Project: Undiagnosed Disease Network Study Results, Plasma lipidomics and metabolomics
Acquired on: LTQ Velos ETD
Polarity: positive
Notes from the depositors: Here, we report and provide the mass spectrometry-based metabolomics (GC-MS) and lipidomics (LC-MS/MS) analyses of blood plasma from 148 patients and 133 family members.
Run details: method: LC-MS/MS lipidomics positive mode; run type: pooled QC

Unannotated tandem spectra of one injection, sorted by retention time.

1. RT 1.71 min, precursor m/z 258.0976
mz | Height
112.0338 | 4
128.1173 | 3
138.0908 | 3
156.0701 | 2
173.1216 | 6
181.0144 | 4
183.9450 | 4
184.9573 | 5
185.9728 | 7
188.1198 | 5
201.0323 | 2
213.0216 | 5
216.2088 | 7
216.9482 | 8
239.1761 | 11
240.1581 | 34
241.1230 | 100

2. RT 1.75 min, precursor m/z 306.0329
mz | Height
120.9821 | 12
138.9928 | 34
148.9885 | 9
226.8859 | 3
247.9793 | 1
265.9907 | 7
275.9865 | 2
288.0228 | 1
306.0330 | 100

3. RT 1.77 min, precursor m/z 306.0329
mz | Height
108.1063 | 2
111.1341 | 5
120.0470 | 4
128.9115 | 3
155.1519 | 4
160.1880 | 4
162.0183 | 4
167.2007 | 2
173.0458 | 6
180.1503 | 6
185.8425 | 5
189.0385 | 7
191.9400 | 4
204.0365 | 6
206.0880 | 4
231.2610 | 6
236.2299 | 6
243.1317 | 4
244.1050 | 2
246.2293 | 7
247.1303 | 18
248.1250 | 23
259.2575 | 6
260.1557 | 5
261.3213 | 12
264.1781 | 4
265.0363 | 4
267.9626 | 7
269.9545 | 11
278.7861 | 62
287.3567 | 30
289.1837 | 100

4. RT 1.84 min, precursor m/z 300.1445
mz | Height
106.0853 | 9
123.0639 | 4
126.0148 | 6
156.0751 | 4
164.9605 | 2
176.1608 | 6
176.9966 | 4
199.2049 | 3
200.1021 | 4
201.0907 | 6
202.1776 | 4
205.9328 | 3
212.0237 | 7
217.8779 | 8
224.1434 | 2
228.0139 | 8
237.0037 | 2
240.7490 | 21
243.1049 | 2
243.9776 | 9
253.2429 | 2
254.9325 | 5
258.2127 | 2
259.0804 | 5
266.2560 | 3
270.1077 | 3
282.1971 | 75
283.0800 | 100

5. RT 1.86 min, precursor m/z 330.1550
mz | Height
145.0695 | 14
165.1419 | 4
186.0080 | 26
187.0847 | 5
207.0292 | 100
211.0422 | 3
213.0188 | 2
244.8742 | 3
256.1593 | 3
258.0559 | 5
268.3003 | 4
270.9666 | 5
272.1215 | 16
288.1105 | 4
295.0537 | 2
302.9094 | 6
312.2301 | 11
313.1391 | 23
320.8347 | 6
328.0296 | 2

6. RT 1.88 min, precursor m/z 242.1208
mz | Height
80.9583 | 6
93.0912 | 10
106.0965 | 12
109.0924 | 2
111.1155 | 4
123.0757 | 6
138.0273 | 3
139.1136 | 22
146.1945 | 22
147.1207 | 6
154.0853 | 4
154.9248 | 5
166.1185 | 20
169.1334 | 4
170.0525 | 6
181.1874 | 5
182.1096 | 39
184.1052 | 18
186.1005 | 4
196.0323 | 31
199.2219 | 6
200.1684 | 3
201.0665 | 38
210.0737 | 6
212.0059 | 3
214.2296 | 29
215.9599 | 4
221.0826 | 6
223.0706 | 8
224.1413 | 100
225.1118 | 35
232.8606 | 8

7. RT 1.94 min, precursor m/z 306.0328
mz | Height
120.9821 | 13
138.9928 | 35
148.9885 | 10
226.8862 | 3
247.9793 | 1
265.9907 | 8
275.9865 | 2
288.0228 | 2
306.0330 | 100

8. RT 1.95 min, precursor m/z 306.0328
mz | Height
92.9955 | 10
94.8931 | 4
98.0517 | 15
120.9480 | 8
138.9757 | 9
143.1571 | 6
147.0616 | 7
154.0568 | 5
163.1170 | 7
163.9678 | 10
168.0620 | 13
169.0439 | 14
177.1942 | 5
181.0016 | 4
183.1591 | 4
185.0660 | 16
192.1792 | 6
193.1448 | 16
202.2453 | 4
216.0005 | 5
226.8228 | 7
243.1656 | 23
244.0664 | 12
247.1418 | 32
247.9448 | 12
260.1228 | 43
262.1142 | 19
264.2198 | 11
265.7835 | 4
268.1110 | 12
270.0388 | 30
271.1662 | 4
275.2599 | 13
278.8363 | 99
288.3137 | 100
289.0596 | 77

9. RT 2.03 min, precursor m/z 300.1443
mz | Height
80.0328 | 5
85.0772 | 9
99.0781 | 2
105.9668 | 4
113.9990 | 5
126.0492 | 12
141.0714 | 2
153.0470 | 3
154.1747 | 6
164.8105 | 9
168.0409 | 8
183.1525 | 4
187.0238 | 7
192.1688 | 4
193.1588 | 8
206.1066 | 9
212.0905 | 6
218.2155 | 16
220.1630 | 3
222.1119 | 5
223.1908 | 2
225.0928 | 5
227.2207 | 5
234.1777 | 5
238.2648 | 6
240.7468 | 11
243.7414 | 4
254.1110 | 22
258.1435 | 9
264.9181 | 12
272.2602 | 2
282.2320 | 64
283.1418 | 100

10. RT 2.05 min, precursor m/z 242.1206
mz | Height
98.1286 | 4
110.0954 | 5
114.0213 | 10
122.0160 | 8
154.0182 | 4
157.1683 | 8
164.1386 | 8
168.0840 | 13
169.0173 | 2
182.1651 | 52
183.1629 | 17
184.1025 | 4
186.1867 | 2
197.9614 | 8
199.0930 | 3
200.9522 | 28
206.2174 | 6
206.9576 | 4
224.2323 | 100
225.2266 | 74
227.1411 | 4

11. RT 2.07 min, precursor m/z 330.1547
mz | Height
144.9612 | 10
165.1254 | 5
181.0419 | 3
186.1137 | 36
206.0932 | 3
207.1372 | 100
224.0817 | 3
232.0656 | 2
248.0378 | 3
253.0810 | 3
258.1403 | 12
268.2437 | 6
270.3138 | 3
271.2075 | 2
272.0641 | 12
286.2051 | 5
288.9972 | 5
294.9586 | 8
302.8613 | 8
312.1024 | 12
313.0582 | 13
320.8788 | 2

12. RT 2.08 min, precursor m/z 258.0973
mz | Height
87.9522 | 4
95.9960 | 3
98.9605 | 6
106.0119 | 7
114.0661 | 3
127.9831 | 4
140.1820 | 3
142.1048 | 7
158.1967 | 9
167.1128 | 12
168.0719 | 9
170.0911 | 13
174.1410 | 11
177.1539 | 4
184.1967 | 3
197.0101 | 4
198.8352 | 2
212.8630 | 9
214.0511 | 4
215.2061 | 5
216.1964 | 12
217.0034 | 9
226.2172 | 17
240.1698 | 92
241.0878 | 100

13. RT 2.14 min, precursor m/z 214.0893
mz | Height
97.0884 | 22
113.9790 | 10
122.0522 | 5
132.1257 | 5
134.1038 | 7
137.9851 | 3
142.1539 | 10
152.9986 | 2
155.9124 | 22
157.9636 | 5
170.1270 | 20
170.8161 | 14
171.9846 | 48
178.1504 | 5
179.1047 | 8
196.1039 | 99
197.1106 | 100

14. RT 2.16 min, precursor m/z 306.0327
mz | Height
120.9821 | 13
138.9928 | 35
148.9884 | 10
164.9205 | 2
226.8861 | 1
247.9792 | 1
265.9906 | 8
275.9860 | 2
288.0228 | 1
306.0329 | 100

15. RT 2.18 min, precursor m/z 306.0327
mz | Height
113.1496 | 3
121.0665 | 22
122.0700 | 5
125.0197 | 3
127.0891 | 7
143.1580 | 7
145.1508 | 3
145.9037 | 3
148.1677 | 5
151.1475 | 3
158.0470 | 7
179.1547 | 7
195.1656 | 10
204.1159 | 7
210.0131 | 3
214.0709 | 4
228.1815 | 3
235.1576 | 2
238.1753 | 5
243.2669 | 13
250.1460 | 13
253.2541 | 6
261.2265 | 2
262.2807 | 7
264.1676 | 10
265.1928 | 8
268.2236 | 6
269.2737 | 6
270.0315 | 66
270.8961 | 9
278.9783 | 80
287.1829 | 3
288.1309 | 100
289.2225 | 89
291.0879 | 5
297.2438 | 10

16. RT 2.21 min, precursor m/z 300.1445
mz | Height
101.1380 | 3
118.8843 | 9
133.0879 | 2
153.1021 | 4
156.0540 | 6
159.0552 | 3
171.0511 | 6
184.0866 | 5
185.0620 | 9
194.0784 | 3
198.0899 | 10
201.0997 | 4
211.1141 | 3
219.0956 | 3
223.0814 | 6
227.0180 | 5
236.1914 | 7
237.1264 | 6
240.1379 | 25
242.1845 | 4
244.1294 | 3
253.1591 | 6
254.2110 | 6
256.1313 | 10
258.0273 | 5
259.1896 | 4
264.2980 | 16
265.2411 | 11
266.0467 | 8
268.0663 | 8
268.7935 | 12
270.0703 | 6
272.1216 | 30
282.0561 | 100
283.0949 | 97
284.8658 | 8

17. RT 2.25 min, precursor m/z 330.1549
mz | Height
145.1309 | 13
152.0244 | 3
157.1594 | 4
162.2012 | 4
172.1031 | 4
186.1035 | 27
206.1872 | 4
207.1182 | 98
213.1247 | 4
215.1586 | 3
226.7767 | 4
232.1791 | 7
240.0839 | 12
252.1984 | 4
252.9745 | 7
256.1203 | 4
267.1543 | 5
269.2503 | 9
270.3364 | 17
271.2057 | 5
272.2102 | 14
281.1857 | 7
283.0607 | 13
284.2189 | 16
285.2493 | 5
286.2485 | 8
287.2747 | 7
294.1891 | 13
295.2144 | 25
298.1490 | 73
299.1281 | 8
302.2433 | 6
312.2025 | 61
313.1383 | 100
314.1874 | 3
315.2285 | 4

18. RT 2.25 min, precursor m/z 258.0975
mz | Height
104.1069 | 25
125.0000 | 1
184.0737 | 2
186.0583 | 1
258.0961 | 100

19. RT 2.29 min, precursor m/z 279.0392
mz | Height
148.9507 | 16
183.0105 | 45
196.9952 | 42
201.0092 | 53
204.9903 | 52
215.0244 | 82
228.9604 | 15
233.1236 | 3
243.0015 | 24
246.9707 | 58
260.9905 | 100

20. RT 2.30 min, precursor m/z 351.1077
mz | Height
115.0929 | 12
128.9694 | 5
134.0903 | 8
163.1167 | 34
164.1229 | 45
165.1289 | 12
171.1200 | 66
172.1227 | 20
191.0895 | 23
192.0957 | 100
193.1016 | 92
194.1076 | 16
195.0058 | 6
210.1287 | 37
210.8212 | 6
211.1342 | 76
218.1618 | 7
245.0187 | 9
304.3141 | 27
305.3192 | 15

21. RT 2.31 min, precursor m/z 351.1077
mz | Height
115.0892 | 3
123.0580 | 3
134.0937 | 3
163.0968 | 18
164.0092 | 21
165.0465 | 4
171.0547 | 28
172.1524 | 7
191.0685 | 3
191.9642 | 14
193.0888 | 10
194.1134 | 5
210.0623 | 74
211.0586 | 100
212.1187 | 4
218.1441 | 18
219.1629 | 7
239.0937 | 3
253.1597 | 5
287.0872 | 3
289.2268 | 3
290.9729 | 5
293.0873 | 15
303.2834 | 11
304.2502 | 29
305.3058 | 23
307.2171 | 5
309.0769 | 4
315.1566 | 10
318.0973 | 3
319.2649 | 8
323.2593 | 3
331.2940 | 18
332.2561 | 59
333.2336 | 74
334.1030 | 7

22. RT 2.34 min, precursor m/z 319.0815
mz | Height
95.9844 | 3
110.0647 | 31
155.0609 | 8
163.1168 | 10
164.1012 | 5
164.1221 | 5
166.0508 | 10
188.0709 | 27
225.2515 | 3
228.1062 | 4
233.9151 | 4
256.0970 | 100
271.1671 | 4
272.1732 | 13
273.1236 | 6
273.1782 | 5
274.1053 | 10
283.1054 | 4
284.0913 | 39
299.1077 | 3
301.1184 | 14
302.1024 | 95

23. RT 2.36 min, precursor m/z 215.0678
mz | Height
71.0726 | 6
83.0499 | 18
96.9495 | 9
100.9969 | 25
118.9712 | 100
137.0421 | 3
164.9576 | 11
182.9583 | 4
185.0093 | 3
196.9745 | 5

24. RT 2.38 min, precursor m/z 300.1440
mz | Height
98.0982 | 2
168.1898 | 3
211.1935 | 3
212.1109 | 3
243.2049 | 3
254.1097 | 3
255.0950 | 6
268.2067 | 3
269.0552 | 5
282.1535 | 19
283.2402 | 100
284.0370 | 3

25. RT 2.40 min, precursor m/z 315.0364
mz | Height
187.0031 | 5
212.2691 | 3
254.1719 | 14
255.1239 | 11
269.2946 | 5
272.2220 | 3
283.0291 | 65
284.1117 | 3
287.1799 | 54
297.1120 | 100
298.1206 | 8

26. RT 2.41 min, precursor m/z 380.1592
mz | Height
88.0636 | 100
261.0152 | 2
293.0141 | 28
316.2012 | 3
348.3569 | 5
353.1292 | 2
362.2788 | 10
363.2950 | 2

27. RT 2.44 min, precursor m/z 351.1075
mz | Height
88.0959 | 4
107.0635 | 4
114.9769 | 3
145.0921 | 4
163.1632 | 13
171.0883 | 21
172.0667 | 11
188.0907 | 2
191.1959 | 15
192.2263 | 13
193.1687 | 10
193.9569 | 3
195.0901 | 3
209.9972 | 71
211.1186 | 100
212.1361 | 3
218.2382 | 21
219.1869 | 17
233.2027 | 3
235.2850 | 2
265.2659 | 2
269.2378 | 7
273.0568 | 2
275.1288 | 2
277.3083 | 4
288.2816 | 3
293.2230 | 13
301.3257 | 3
305.2948 | 15
309.1705 | 21
319.2220 | 12
321.9915 | 2
330.1282 | 4
331.3711 | 23
332.3436 | 58
333.3637 | 36

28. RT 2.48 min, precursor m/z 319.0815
mz | Height
99.0126 | 21
116.1105 | 39
151.1533 | 11
152.9792 | 17
163.1269 | 25
164.0701 | 11
165.1038 | 9
167.0957 | 8
169.0362 | 8
173.1122 | 15
183.1537 | 9
190.8829 | 16
192.7848 | 51
199.1854 | 11
219.2318 | 7
221.0316 | 11
221.7921 | 20
230.1837 | 29
231.1451 | 15
237.0233 | 12
246.2151 | 8
247.2719 | 12
248.2893 | 7
257.0439 | 8
259.2119 | 32
260.2603 | 25
260.9870 | 13
273.1567 | 12
277.0972 | 27
281.1149 | 11
283.0766 | 37
290.3268 | 10
291.2755 | 8
299.3636 | 21
301.2119 | 100
302.3416 | 95

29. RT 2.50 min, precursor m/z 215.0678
mz | Height
71.0657 | 8
83.0325 | 18
96.9259 | 11
100.9599 | 27
118.9498 | 100
137.0456 | 2
164.9657 | 11
182.9957 | 3
185.0237 | 3
196.9627 | 5

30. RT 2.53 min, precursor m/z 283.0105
mz | Height
89.0425 | 53
91.0768 | 4
104.9138 | 3
113.0388 | 7
132.9869 | 95
134.9981 | 5
151.1056 | 5
153.0642 | 2
157.0040 | 2
177.0289 | 100
187.0615 | 3
195.0945 | 19
221.2371 | 13
239.1758 | 15
250.9849 | 2
265.1646 | 25
